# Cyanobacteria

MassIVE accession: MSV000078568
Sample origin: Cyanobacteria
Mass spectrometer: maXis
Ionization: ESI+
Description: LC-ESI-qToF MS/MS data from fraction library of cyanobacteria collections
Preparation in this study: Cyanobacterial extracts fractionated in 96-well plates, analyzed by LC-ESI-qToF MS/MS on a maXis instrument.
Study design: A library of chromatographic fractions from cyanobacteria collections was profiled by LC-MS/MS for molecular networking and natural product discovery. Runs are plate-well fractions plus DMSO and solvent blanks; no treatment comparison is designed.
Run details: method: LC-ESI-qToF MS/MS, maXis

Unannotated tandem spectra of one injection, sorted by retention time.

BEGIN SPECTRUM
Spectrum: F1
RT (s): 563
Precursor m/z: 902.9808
158.9635 0.10
224.1618 0.17
226.9498 0.23
264.1580 0.13
278.1404 0.10
362.9227 0.18
364.3157 0.14
377.2013 0.12
392.2058 0.11
395.2519 0.11
435.2624 0.10
441.3068 0.13
487.2278 0.11
491.2637 0.12
505.2841 0.14
601.4252 0.12
618.3730 0.49
618.4723 0.11
619.3759 0.32
620.3714 0.11
622.4771 0.11
632.3881 1.00
632.4595 0.26
633.3898 0.63
634.3945 0.23
662.2730 0.12
697.3411 0.12
702.8587 0.20
END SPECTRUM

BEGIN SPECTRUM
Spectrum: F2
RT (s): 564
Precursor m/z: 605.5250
167.0852 0.44
200.1455 0.41
200.9430 0.34
262.9319 0.43
315.2004 0.41
350.1490 0.34
365.1507 0.60
367.1656 0.41
391.2600 0.39
453.1859 0.33
462.2404 0.35
466.2920 0.45
470.2491 0.35
473.2419 0.52
485.2446 0.46
487.2454 0.40
490.3071 0.36
506.2119 0.47
507.2287 0.34
514.3565 0.38
516.2265 0.45
531.2363 1.00
533.2566 0.50
534.2555 0.38
536.3195 0.35
547.2236 0.33
602.3646 0.36
603.4052 0.72
END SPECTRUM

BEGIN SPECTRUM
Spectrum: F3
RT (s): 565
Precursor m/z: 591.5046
341.2110 0.13
459.2147 0.26
459.2454 0.18
460.2184 0.18
473.2278 0.19
475.2177 0.20
476.2150 0.26
476.2521 0.18
477.2393 0.26
485.2331 1.00
486.2040 0.57
487.2168 0.40
488.2137 0.14
489.2192 0.17
490.2364 0.14
498.2456 0.17
506.2609 0.17
515.2434 0.75
516.2425 0.37
517.2756 0.17
531.2366 0.66
532.2373 0.57
541.2223 0.13
558.1348 0.13
559.2330 0.59
560.2339 0.41
578.2842 0.13
589.3813 0.31
END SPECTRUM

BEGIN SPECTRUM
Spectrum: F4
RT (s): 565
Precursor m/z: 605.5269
175.1140 0.73
196.1680 0.51
200.9541 0.49
215.1241 0.57
225.0747 0.52
226.9536 0.51
235.1282 0.65
248.1191 0.84
251.1923 0.56
262.9253 0.53
288.9136 0.49
336.9790 0.51
361.1735 0.75
373.2066 0.53
421.1927 0.60
459.2187 0.52
489.2647 0.61
493.2412 0.52
504.2109 0.87
531.2368 0.68
535.2460 0.67
548.2354 0.51
551.2505 0.49
556.2935 0.57
561.1992 0.49
577.2639 0.49
579.2688 0.49
603.3976 1.00
END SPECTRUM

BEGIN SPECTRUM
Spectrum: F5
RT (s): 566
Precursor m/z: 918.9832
226.9538 0.04
260.1283 0.07
264.1566 0.03
265.1546 0.04
277.1894 0.03
377.2123 0.04
392.2063 0.07
395.2537 0.03
439.3062 0.03
519.3040 0.08
613.2401 0.03
632.3883 1.00
633.3914 0.40
634.3909 0.09
673.2574 0.03
END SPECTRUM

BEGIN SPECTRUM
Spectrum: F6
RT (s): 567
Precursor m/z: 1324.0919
390.2801 0.05
446.3239 0.07
483.3567 0.06
518.2034 0.05
537.1440 0.07
564.3804 0.06
581.1856 0.05
613.2310 0.06
615.2493 0.05
645.2640 0.06
646.3212 0.06
654.3131 0.05
663.2608 0.05
667.2485 0.05
673.2609 1.00
674.2633 0.59
675.0685 0.06
675.2625 0.15
681.2970 0.09
681.3365 0.05
685.4948 0.07
703.2783 0.10
704.2762 0.06
712.2313 0.07
757.2625 0.05
888.3604 0.05
1151.7192 0.05
1312.5863 0.06
END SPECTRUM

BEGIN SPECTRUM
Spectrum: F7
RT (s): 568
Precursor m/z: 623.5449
407.2183 0.05
422.2458 0.06
459.2151 0.05
472.2223 0.04
475.2092 0.05
476.2207 0.05
477.2288 0.06
485.2317 0.07
486.2073 0.06
499.2114 0.06
503.2422 0.08
504.2495 0.04
513.2268 0.05
514.2335 0.04
535.2687 0.10
536.2734 0.05
545.2548 1.00
546.2560 0.47
547.2620 0.10
564.2750 0.09
573.2495 0.40
574.2509 0.19
575.2546 0.04
591.2581 0.06
605.2755 0.42
606.2779 0.19
607.2763 0.04
621.2747 0.05
END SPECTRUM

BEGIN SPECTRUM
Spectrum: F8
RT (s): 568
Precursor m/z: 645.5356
123.0402 0.20
300.3479 0.21
356.0526 0.23
371.1707 0.21
446.8792 0.20
470.2530 0.27
471.2503 0.21
487.2099 0.21
500.2185 0.21
501.2455 0.35
503.7567 0.22
508.1859 0.20
537.2189 0.29
540.2120 0.20
543.2025 0.21
557.2559 0.24
565.2650 0.21
569.2595 0.37
571.2177 0.20
585.2410 1.00
586.2476 0.61
587.2593 0.52
591.2403 0.20
602.2839 0.27
613.2407 0.66
614.2469 0.25
627.2608 0.35
628.2593 0.24
END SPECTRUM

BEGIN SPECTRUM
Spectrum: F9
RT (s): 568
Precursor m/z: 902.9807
156.0741 0.08
210.1446 0.09
224.1580 0.17
226.9443 0.23
231.2117 0.09
260.0776 0.10
260.1193 0.16
268.1487 0.10
325.8872 0.08
352.1735 0.09
377.1986 0.09
418.1924 0.09
430.9141 0.12
480.2864 0.14
482.2814 0.08
608.3986 0.10
616.3849 0.16
618.3720 0.20
619.3575 0.12
620.3836 0.10
632.1099 0.10
632.3837 1.00
633.3904 0.20
634.3906 0.09
634.8800 0.16
651.3342 0.09
673.2878 0.10
900.5927 0.09
END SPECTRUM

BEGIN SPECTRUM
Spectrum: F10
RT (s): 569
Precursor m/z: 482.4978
98.0607 0.04
152.0806 0.04
170.0692 0.03
172.1201 0.04
247.1440 0.04
259.7507 0.03
273.1740 0.04
297.9083 0.04
317.2103 0.05
335.3485 0.04
362.2847 0.04
364.2586 0.04
364.3197 1.00
364.9083 0.04
365.3245 0.21
366.3264 0.09
396.2470 0.04
400.2967 0.37
401.3000 0.19
402.2993 0.05
446.3230 0.80
447.3279 0.30
448.3348 0.07
449.3251 0.04
475.1898 0.05
479.2933 0.04
480.5151 0.09
480.5308 0.11
END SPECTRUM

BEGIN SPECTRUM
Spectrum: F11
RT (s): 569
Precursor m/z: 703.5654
174.0468 0.31
213.1211 0.30
226.9489 0.76
247.8295 0.35
265.1695 0.31
362.9342 0.34
430.9149 0.51
444.8714 0.36
486.2272 0.36
503.2394 0.34
544.2393 0.41
549.2523 0.66
550.2425 0.32
550.3032 0.32
569.2483 0.35
571.2259 0.43
572.3604 0.32
615.2280 1.00
616.2272 0.34
616.2583 0.86
617.2640 0.31
629.2471 0.39
658.2518 0.30
688.2526 0.30
701.2556 0.70
701.2913 0.70
701.3453 0.47
701.5143 0.34
END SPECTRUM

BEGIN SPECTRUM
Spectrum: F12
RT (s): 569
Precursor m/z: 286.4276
158.9611 0.54
165.9811 0.54
210.8758 0.43
226.9475 0.49
236.1578 0.64
243.0259 0.56
284.2884 1.00
END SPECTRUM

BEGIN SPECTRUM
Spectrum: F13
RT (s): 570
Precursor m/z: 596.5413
210.1483 0.17
224.1671 0.20
421.1919 0.15
435.2169 0.28
449.2319 0.17
450.2433 0.16
465.2287 0.35
476.2216 0.27
489.2296 0.23
495.2748 0.14
503.2492 0.15
504.2572 0.16
507.2379 0.19
521.2921 0.20
522.2871 0.20
523.3029 0.53
524.3071 0.20
549.2828 0.49
550.2916 0.51
551.2916 0.40
552.3013 0.24
566.2809 0.26
567.2957 0.54
568.2974 0.18
569.2977 0.16
577.2781 1.00
578.2830 0.25
593.2643 0.21
END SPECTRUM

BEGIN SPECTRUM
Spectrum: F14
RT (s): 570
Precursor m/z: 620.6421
239.0886 0.04
379.1722 0.05
422.2484 0.07
423.2569 0.04
459.2196 0.12
472.2212 0.05
475.2132 0.04
476.2199 0.08
476.2585 0.04
477.2264 0.06
485.2301 0.07
486.2076 0.04
499.2087 0.08
500.2167 0.06
503.2479 0.05
504.2469 0.04
517.2511 0.05
535.2680 0.09
545.2541 1.00
546.2572 0.42
563.2632 0.06
564.2712 0.11
565.2686 0.04
573.2502 0.45
574.2507 0.11
591.2553 0.07
605.2757 0.41
606.2810 0.13
END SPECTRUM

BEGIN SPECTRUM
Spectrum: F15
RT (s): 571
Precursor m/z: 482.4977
143.0914 0.05
197.1309 0.05
231.1877 0.05
237.1373 0.05
256.2592 0.05
259.0008 0.06
313.1091 0.07
341.3473 0.05
347.1768 0.06
358.8633 0.05
364.3197 0.95
365.3256 0.26
366.3272 0.09
399.1039 0.05
399.3027 0.05
400.2966 0.51
401.3004 0.29
402.2962 0.12
403.3029 0.13
422.1738 0.05
446.3228 1.00
446.4087 0.07
447.3262 0.35
447.4772 0.06
448.3358 0.08
476.7222 0.05
480.5050 0.28
480.5497 0.21
END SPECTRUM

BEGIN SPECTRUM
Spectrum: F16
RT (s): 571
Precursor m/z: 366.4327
71.1005 0.16
99.0147 0.18
113.0313 0.13
114.0363 0.11
119.0756 0.12
119.1516 0.12
125.0437 0.13
126.0380 0.22
139.0405 0.11
140.0447 0.11
150.0336 0.11
152.0519 0.14
153.0592 0.51
154.0672 0.12
158.9611 0.10
166.0686 0.26
171.0671 0.11
180.0834 0.12
217.1985 0.15
261.0286 0.14
264.1724 0.12
294.2209 0.12
306.2133 0.19
307.2274 0.12
348.2681 1.00
349.2753 0.31
350.2625 0.11
364.1523 0.13
END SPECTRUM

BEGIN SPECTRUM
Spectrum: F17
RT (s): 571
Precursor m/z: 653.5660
239.1516 0.11
421.2367 0.23
422.2562 0.16
434.2614 0.16
474.2372 0.15
475.2048 0.19
476.2181 0.17
476.2501 0.22
477.2510 0.12
492.2068 0.13
502.1867 0.15
503.2464 0.23
504.2334 0.12
521.2907 0.15
522.2999 0.21
524.3737 0.12
549.2830 0.26
550.2881 0.17
563.2768 0.13
573.2432 0.31
608.2931 0.12
609.3055 1.00
610.3123 0.43
611.3079 0.23
633.2695 0.20
635.2961 0.16
636.2924 0.17
651.2794 0.59
END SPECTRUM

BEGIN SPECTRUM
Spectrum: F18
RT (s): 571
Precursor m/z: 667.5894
327.0777 0.05
473.2237 0.10
488.2225 0.06
515.2399 0.06
516.2524 0.06
539.2360 0.05
545.2615 0.05
561.2834 0.36
562.2803 0.13
564.2797 0.06
572.2651 0.06
577.3017 0.05
583.2659 0.06
589.2805 0.45
590.2850 0.17
591.2969 0.24
592.2964 0.17
593.3032 0.08
601.2767 0.21
602.2810 0.11
603.2730 0.06
618.2617 0.06
635.2835 0.05
636.3000 0.05
649.3040 0.07
650.3098 0.06
665.2606 0.06
665.3334 1.00
END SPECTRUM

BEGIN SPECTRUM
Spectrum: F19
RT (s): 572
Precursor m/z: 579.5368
158.9634 0.05
407.2226 0.04
421.2347 0.04
433.2395 0.05
446.2023 0.07
450.2389 0.06
460.2246 0.16
461.2296 0.25
462.2354 0.09
463.2085 0.07
473.2276 0.04
474.2411 0.07
475.2387 0.04
476.2534 0.06
477.2611 0.09
518.2630 0.04
522.2968 0.05
523.3040 0.09
533.2533 0.18
534.2565 0.08
535.2712 0.04
551.2596 0.10
552.2598 0.05
552.2996 0.04
561.2845 1.00
562.2865 0.49
563.2915 0.08
564.2722 0.06
END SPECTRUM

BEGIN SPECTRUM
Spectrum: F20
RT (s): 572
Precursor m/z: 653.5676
407.2201 0.06
421.2372 0.17
422.2408 0.14
452.2203 0.05
465.2285 0.10
466.2327 0.06
476.2543 0.09
493.2209 0.09
494.2662 0.07
503.2431 0.28
504.2442 0.12
522.2964 0.20
523.3025 0.10
534.2264 0.08
536.2267 0.05
549.2847 0.20
550.2921 0.11
566.2883 0.12
581.2809 0.15
593.2754 0.11
594.2787 0.07
607.2936 0.06
608.2919 0.06
609.3052 1.00
610.3083 0.51
611.3096 0.11
635.2879 0.10
651.2984 0.10
END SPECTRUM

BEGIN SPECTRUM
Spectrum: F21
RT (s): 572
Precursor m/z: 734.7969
110.0179 0.33
158.9584 0.26
174.9349 0.26
206.1130 0.35
206.1511 0.48
246.1478 0.26
349.2073 0.31
387.2576 0.26
392.2369 0.28
406.2791 0.29
433.2638 1.00
434.2703 0.55
462.2974 0.25
495.5726 0.32
507.2416 0.26
519.3410 0.26
530.3520 0.45
538.2238 0.28
560.3627 0.36
561.3682 0.25
576.3566 0.41
583.2694 0.30
591.3400 0.35
601.2767 0.42
632.3942 0.32
633.4009 0.48
634.3924 0.26
732.4636 0.26
END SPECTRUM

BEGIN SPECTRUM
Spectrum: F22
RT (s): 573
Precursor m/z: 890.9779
158.9584 0.26
159.9659 0.22
210.1511 0.51
224.1654 0.83
226.9486 0.30
231.0966 0.21
236.2461 0.20
293.1566 0.26
373.1949 0.21
387.2436 0.21
395.2398 0.41
491.2955 0.43
503.3011 0.20
509.3096 1.00
510.3108 0.25
567.3814 0.24
602.3762 0.25
603.3734 0.30
618.3860 0.31
622.3920 0.33
636.4069 0.66
637.4085 0.20
731.4753 0.42
732.4810 0.21
749.4850 0.39
872.6045 0.35
873.5738 0.21
888.5790 0.37
END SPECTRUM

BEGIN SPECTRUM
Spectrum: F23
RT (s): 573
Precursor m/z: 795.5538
142.1219 0.15
147.1133 0.16
159.9659 0.14
178.1604 0.14
226.9502 0.23
339.1629 0.14
418.1679 0.18
435.0419 0.18
524.8224 0.17
549.2652 0.14
560.2327 0.17
575.2603 0.53
576.2758 0.20
600.3564 0.14
604.2881 0.16
605.2711 0.16
631.1593 0.16
635.2858 0.23
653.2922 0.15
654.3030 0.19
717.1980 1.00
718.1916 0.68
746.1877 0.19
747.1666 0.20
763.1976 0.19
777.2133 0.58
778.2062 0.23
792.5477 0.15
END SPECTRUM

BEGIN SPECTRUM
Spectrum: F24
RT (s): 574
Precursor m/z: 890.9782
142.1220 0.61
149.1281 0.32
210.1462 0.48
224.1627 0.55
226.9482 0.55
377.2325 0.45
388.2506 0.32
395.2407 0.49
509.3049 1.00
510.3129 0.33
511.3248 0.47
591.2548 0.31
602.2839 0.34
602.3726 0.69
603.3881 0.47
604.3814 0.43
618.3756 0.78
619.3282 0.35
622.3928 0.47
636.3872 0.46
725.0280 0.31
731.4807 0.40
732.4754 0.36
841.3643 0.35
871.8267 0.41
872.5967 0.60
873.5931 0.49
889.4761 0.34
END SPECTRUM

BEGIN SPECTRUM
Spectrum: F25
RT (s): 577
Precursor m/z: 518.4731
182.8979 0.21
225.9502 0.21
270.3117 0.38
285.7129 0.22
295.1566 0.20
356.2180 0.22
362.3029 0.23
373.3835 0.23
388.2390 0.22
398.2787 0.93
399.2837 0.37
400.2724 0.38
401.2824 0.33
406.8004 0.27
418.3146 0.21
434.2560 0.41
435.2726 0.25
436.2462 0.67
439.2524 0.29
456.8188 0.31
476.3308 0.22
480.2805 0.91
481.2857 0.38
482.2830 0.30
500.3105 0.25
515.3572 0.23
516.2645 1.00
516.3890 0.23
END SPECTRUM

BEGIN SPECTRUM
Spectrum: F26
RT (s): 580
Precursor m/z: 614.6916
140.0656 0.31
197.0244 0.27
215.0364 0.31
232.1595 0.28
258.0757 0.34
263.1542 0.37
305.1745 0.26
360.3267 0.27
365.3221 0.27
376.2033 0.27
384.2975 0.35
391.2359 0.26
412.2562 0.25
419.2182 0.32
427.2085 0.38
442.2930 1.00
443.2919 0.25
460.3015 0.30
483.2823 0.28
499.2558 0.27
524.2589 0.31
525.2662 0.25
527.2610 0.48
553.1484 0.29
582.3998 0.26
587.3370 0.27
611.8337 0.30
611.9203 0.30
END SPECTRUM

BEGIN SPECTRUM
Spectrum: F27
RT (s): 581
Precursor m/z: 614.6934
112.1211 0.32
181.1232 0.35
210.1449 0.46
217.1305 0.31
232.1260 0.35
254.1334 0.37
282.0882 0.32
283.1888 0.29
283.2658 0.32
299.1969 0.30
314.1797 0.32
362.9240 0.44
364.1780 0.30
381.2910 0.36
410.2667 0.32
411.2573 0.32
428.2837 0.32
442.2894 1.00
443.2909 0.68
460.2961 0.37
495.3507 0.38
525.2933 0.33
550.7874 0.32
586.2709 0.32
596.1509 0.32
609.4388 0.39
611.8924 0.37
611.9379 0.41
END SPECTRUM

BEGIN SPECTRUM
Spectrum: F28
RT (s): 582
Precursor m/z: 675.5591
406.2133 0.06
421.2392 0.05
422.2429 0.05
473.1927 0.05
475.2395 0.05
497.2276 0.05
498.1990 0.10
499.2073 0.05
501.2178 0.05
503.2435 0.13
521.2682 0.05
543.2733 0.13
544.2755 0.05
549.2856 1.00
550.2888 0.54
551.2867 0.10
557.2505 0.04
571.2690 0.21
572.2656 0.17
587.2549 0.07
588.2730 0.05
599.2608 0.19
601.2399 0.10
616.2680 0.22
617.2625 0.08
631.2872 0.12
643.2635 0.05
673.2949 0.04
END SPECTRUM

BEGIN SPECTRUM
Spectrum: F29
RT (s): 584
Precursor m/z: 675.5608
420.2291 0.03
421.2355 0.07
475.2379 0.03
497.2269 0.04
498.2050 0.06
499.2025 0.03
503.2431 0.06
504.2485 0.03
521.2801 0.03
543.2682 0.04
549.2846 1.00
550.2881 0.30
551.2903 0.08
571.2656 0.16
572.2692 0.06
588.2701 0.07
599.2602 0.09
600.2678 0.05
616.2635 0.09
617.2668 0.06
631.2863 0.06
END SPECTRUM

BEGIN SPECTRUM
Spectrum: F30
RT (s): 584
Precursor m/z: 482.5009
364.3190 1.00
365.3232 0.33
366.3204 0.04
400.2941 0.46
401.3004 0.10
402.2919 0.13
446.3227 0.57
447.3254 0.43
448.3325 0.08
480.5158 0.14
480.5381 0.11
END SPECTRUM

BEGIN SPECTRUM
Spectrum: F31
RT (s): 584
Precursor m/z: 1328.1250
549.2840 0.36
550.2864 0.13
551.2916 0.06
571.2659 0.16
616.2596 0.03
617.2610 0.03
631.2891 0.06
632.2856 0.04
653.3008 0.10
654.2969 0.03
675.2778 1.00
676.2811 0.48
677.2828 0.12
697.2578 0.05
END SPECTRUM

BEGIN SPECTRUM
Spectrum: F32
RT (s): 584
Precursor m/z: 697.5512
165.0332 0.09
311.2992 0.11
320.0717 0.11
341.2319 0.09
453.1248 0.10
471.2747 0.09
512.2267 0.10
547.2032 0.17
548.2076 0.13
565.2504 0.12
571.2656 0.27
572.2652 0.14
579.2573 0.09
587.2535 0.10
593.2465 0.09
599.2485 0.09
615.2448 0.20
617.2761 0.09
621.2428 0.22
623.2408 0.10
630.2582 0.15
637.2408 1.00
638.2408 0.50
639.2352 0.13
664.9410 0.10
665.2463 0.10
677.3019 0.09
695.4008 0.12
END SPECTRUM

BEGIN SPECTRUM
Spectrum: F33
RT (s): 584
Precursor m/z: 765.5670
158.9629 0.13
430.9086 0.13
519.2126 0.11
551.2742 0.12
561.2390 0.14
571.2534 0.17
574.2255 0.12
599.1855 0.12
599.2855 0.15
601.2911 0.11
637.2380 0.59
638.2447 0.29
644.4845 0.12
673.2356 0.11
674.2294 0.11
684.2170 0.23
685.2197 0.61
686.2259 0.50
687.2236 0.16
697.2587 0.51
698.2621 0.26
714.2092 0.14
744.2459 0.19
745.2438 0.22
746.2515 0.19
762.2694 0.21
763.2512 1.00
763.4933 0.12
END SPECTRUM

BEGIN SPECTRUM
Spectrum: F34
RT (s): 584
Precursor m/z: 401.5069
118.8841 0.28
121.1012 0.30
133.0678 0.29
135.1169 0.28
143.1196 0.29
145.0963 0.41
147.1160 0.40
157.0993 0.26
159.1144 0.41
160.1216 0.30
161.1318 0.27
163.1097 0.53
164.9693 0.27
175.1110 0.36
177.1205 0.28
199.1485 0.28
212.1540 0.31
217.1917 0.30
230.1592 0.30
245.1979 0.27
260.2372 0.31
267.0997 0.31
269.2242 0.30
365.3174 0.33
382.3604 0.27
383.3287 1.00
384.3316 0.34
399.2454 0.41
END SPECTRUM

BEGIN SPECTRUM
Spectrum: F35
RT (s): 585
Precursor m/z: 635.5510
239.0909 0.15
362.9253 0.26
364.9354 0.15
430.9098 0.13
433.2356 0.27
434.2353 0.11
447.2514 0.20
448.2606 0.30
449.2640 0.18
450.2766 0.11
475.2124 0.45
476.2100 0.25
478.2302 0.12
487.2065 0.29
501.2268 0.22
502.2301 0.53
503.2408 0.28
534.2260 0.16
547.2297 0.20
547.2570 0.23
548.2357 0.23
550.2879 0.19
575.2637 1.00
576.2695 0.60
577.2761 0.36
599.3973 0.19
609.2896 0.12
619.2846 0.14
END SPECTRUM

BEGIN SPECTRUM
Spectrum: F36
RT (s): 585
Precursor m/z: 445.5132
149.0206 0.74
160.1013 0.51
162.1015 0.73
163.0377 0.73
164.0530 0.47
187.0810 0.59
243.9436 0.54
266.1507 0.47
273.2086 0.57
281.1891 0.58
335.0808 0.62
363.2586 0.68
364.3212 0.47
374.2555 0.78
401.3270 1.00
421.3502 0.50
442.3209 0.51
443.3091 0.45
443.3394 0.72
END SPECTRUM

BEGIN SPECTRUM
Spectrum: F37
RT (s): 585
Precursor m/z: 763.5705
378.0757 0.12
404.3071 0.15
503.2480 0.14
523.2665 0.13
551.2574 0.14
560.2721 0.12
561.2460 0.19
621.2596 0.22
629.1904 0.12
637.2390 0.36
638.2392 0.26
639.2481 0.12
683.2209 0.72
684.2206 0.70
685.2175 0.83
686.2209 0.34
697.2526 0.38
698.2571 0.17
699.2698 0.12
711.2175 0.11
713.2176 0.46
717.1958 0.15
731.2453 0.15
743.2393 0.21
744.2390 0.18
745.2455 0.15
746.2496 0.37
761.2502 1.00
END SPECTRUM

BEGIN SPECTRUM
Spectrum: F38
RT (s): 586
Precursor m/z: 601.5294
176.0651 0.12
227.9516 0.12
459.2181 0.20
460.2226 0.16
470.2511 0.13
476.2244 0.16
477.2322 0.28
485.2314 0.54
486.2049 0.31
487.2167 0.31
490.2333 0.17
500.2272 0.12
501.2211 0.18
503.2318 0.26
504.2510 0.18
513.2139 0.22
515.2413 0.82
516.2264 0.20
519.2347 0.14
531.2374 1.00
532.2411 0.15
533.2597 0.30
539.2331 0.15
541.2283 0.19
559.2310 0.86
560.2323 0.23
598.3933 0.20
598.8957 0.26
END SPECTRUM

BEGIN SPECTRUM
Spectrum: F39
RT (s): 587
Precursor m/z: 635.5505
448.2631 0.08
459.2145 0.09
473.2291 0.20
474.2346 0.08
475.2117 0.08
476.2171 0.09
486.2297 0.11
487.2096 0.10
499.2106 0.09
501.2294 0.07
502.2350 0.08
503.2408 0.18
513.2252 0.07
515.2436 0.08
531.2324 0.09
549.2821 0.18
559.2681 1.00
560.2728 0.41
561.2757 0.09
575.2637 0.20
576.2700 0.21
577.2733 0.09
578.2838 0.15
587.2659 0.33
588.2647 0.15
591.2470 0.08
619.2908 0.38
620.2942 0.14
END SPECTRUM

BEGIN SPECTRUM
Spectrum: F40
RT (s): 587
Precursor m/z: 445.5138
135.0502 0.63
226.9511 1.00
235.0875 0.43
243.9437 0.43
259.0091 0.65
281.2192 0.55
288.1486 0.70
288.8279 0.64
293.1078 0.47
308.1278 0.66
359.2611 0.52
360.8734 0.52
428.1906 0.46
428.3512 0.47
443.3098 0.47
443.3492 0.60
END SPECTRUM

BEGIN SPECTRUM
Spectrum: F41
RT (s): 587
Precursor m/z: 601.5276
167.1101 0.18
195.1124 0.18
224.1582 0.18
334.0145 0.18
428.2400 0.19
445.2427 0.22
459.2169 0.27
460.2640 0.19
475.2085 0.21
476.2148 0.19
477.2173 0.21
477.2531 0.21
485.2328 0.77
486.2070 0.24
489.2534 0.28
500.2127 0.21
503.2383 0.30
513.2218 0.21
515.2444 1.00
531.2281 0.83
532.2421 0.41
533.2605 0.28
541.2126 0.20
559.2313 0.89
560.2404 0.21
598.3939 0.24
598.8983 0.49
599.3990 0.24
END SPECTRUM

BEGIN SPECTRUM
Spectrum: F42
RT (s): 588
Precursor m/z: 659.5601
482.2079 0.06
483.2101 0.13
499.2128 0.17
500.2173 0.07
508.1862 0.06
521.1961 0.08
526.1924 0.12
537.2267 0.20
538.2272 0.10
539.2081 0.12
540.2073 0.15
541.2167 0.06
581.2484 0.07
583.2681 0.24
584.2658 0.09
587.2642 0.08
599.2620 1.00
600.2667 0.65
601.2719 0.23
609.2443 0.16
610.2474 0.08
615.2967 0.11
619.2892 0.09
627.2571 0.66
628.2599 0.30
641.2724 0.42
642.2758 0.29
643.2822 0.08
END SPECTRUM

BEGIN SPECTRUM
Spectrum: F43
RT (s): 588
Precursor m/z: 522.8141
199.1074 0.49
215.2373 0.46
242.1324 0.51
270.3135 1.00
271.3212 0.67
304.2217 0.47
333.0664 0.49
336.7369 0.65
338.1295 0.49
437.2516 0.47
446.3229 0.44
455.2538 0.48
469.2426 0.46
473.3896 0.44
519.4576 0.49
520.2536 0.75
521.2551 0.57
END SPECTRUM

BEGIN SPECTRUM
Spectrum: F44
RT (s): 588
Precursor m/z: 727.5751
527.2192 0.06
538.2292 0.06
548.2770 0.04
583.2696 0.05
584.2776 0.05
599.2659 0.14
600.2653 0.10
601.2701 0.04
609.2339 0.04
609.2642 0.06
620.1487 0.04
621.2432 0.45
622.2442 0.21
623.2512 0.08
627.2559 0.07
628.2651 0.06
640.2637 0.05
641.2739 0.06
642.2712 0.08
651.2586 0.05
652.2673 0.07
659.2837 1.00
660.2858 0.39
661.2930 0.10
662.2888 0.04
681.2653 0.20
682.2672 0.09
683.2740 0.06
END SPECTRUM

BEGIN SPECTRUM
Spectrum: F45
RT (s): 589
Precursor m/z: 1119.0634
599.2573 0.04
637.2961 0.06
659.2832 1.00
660.2849 0.39
661.2869 0.15
END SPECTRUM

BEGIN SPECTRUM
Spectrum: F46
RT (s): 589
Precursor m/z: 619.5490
255.1077 0.08
369.1535 0.08
377.1560 0.09
444.2336 0.14
458.2054 0.09
459.2153 0.19
473.2292 0.29
474.2295 0.28
475.2418 0.08
484.1915 0.08
485.2370 0.59
486.2372 0.12
487.2467 0.15
500.2167 0.13
502.2355 0.09
513.2217 0.11
531.2361 0.12
531.2664 0.12
532.2805 0.15
545.2573 0.08
559.2682 1.00
560.2717 0.71
561.2719 0.12
587.2579 0.30
588.2649 0.22
615.6281 0.10
617.3029 0.08
617.4359 0.12
END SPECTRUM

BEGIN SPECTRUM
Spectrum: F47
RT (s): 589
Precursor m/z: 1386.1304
621.2432 0.19
622.2454 0.06
625.2133 0.06
637.2061 0.05
637.3009 0.14
638.3010 0.09
643.2259 0.74
644.2315 0.18
645.2305 0.12
649.2487 0.11
650.2458 0.06
651.2526 0.07
652.2515 0.07
659.2836 1.00
659.4471 0.07
660.2861 0.45
661.2871 0.11
671.2180 0.11
672.2185 0.12
681.2618 0.14
682.2659 0.06
703.2474 0.64
704.2502 0.52
705.2480 0.10
1339.5487 0.12
1339.6469 0.07
1340.5717 0.07
1341.5420 0.08
END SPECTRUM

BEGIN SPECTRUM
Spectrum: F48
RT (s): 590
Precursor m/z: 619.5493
457.2256 0.07
457.2653 0.06
458.2433 0.07
459.2209 0.11
460.2152 0.09
472.2195 0.11
473.2297 0.25
474.2346 0.09
485.2332 0.22
486.2321 0.13
487.2034 0.06
487.2522 0.10
499.2097 0.16
513.2326 0.06
515.2435 0.09
516.2578 0.09
531.2311 0.14
532.2388 0.08
559.2655 1.00
560.2710 0.46
561.2808 0.20
561.3491 0.05
562.2883 0.06
572.2393 0.05
577.2795 0.07
587.2647 0.23
588.2717 0.14
617.4475 0.07
END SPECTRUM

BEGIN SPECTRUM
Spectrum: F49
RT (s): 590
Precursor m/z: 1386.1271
599.2664 0.12
621.2393 0.14
622.2457 0.07
629.2614 0.08
637.2974 0.14
638.2957 0.06
643.2268 0.90
644.2280 0.30
645.2280 0.09
649.2371 0.09
651.2533 0.11
659.2827 0.74
660.2845 0.41
661.2894 0.08
671.2180 0.07
672.2228 0.06
673.2464 0.08
681.2648 0.17
682.2766 0.07
703.2463 1.00
704.2494 0.32
704.3544 0.06
705.2561 0.08
706.2456 0.06
750.5345 0.09
1340.5352 0.09
1357.5442 0.06
1382.5593 0.07
END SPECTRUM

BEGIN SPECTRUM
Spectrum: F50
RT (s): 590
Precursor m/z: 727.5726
520.1923 0.05
522.2135 0.04
537.2087 0.04
538.2464 0.06
541.2219 0.04
571.2602 0.04
583.2697 0.08
586.2554 0.06
599.2594 0.09
600.2682 0.08
609.2407 0.05
610.2430 0.04
614.1077 0.05
616.3118 0.04
621.2438 0.44
622.2427 0.16
627.2613 0.10
628.2634 0.07
642.2822 0.06
651.2479 0.06
653.2715 0.04
659.2835 1.00
659.3652 0.04
660.2853 0.40
661.2845 0.10
681.2623 0.28
682.2653 0.10
683.2776 0.04
END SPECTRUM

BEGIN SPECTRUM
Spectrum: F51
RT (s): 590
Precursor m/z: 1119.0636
599.2968 0.03
600.2606 0.03
627.2571 0.03
637.2982 0.13
638.2999 0.06
639.3054 0.04
659.2824 1.00
660.2846 0.43
661.2857 0.15
END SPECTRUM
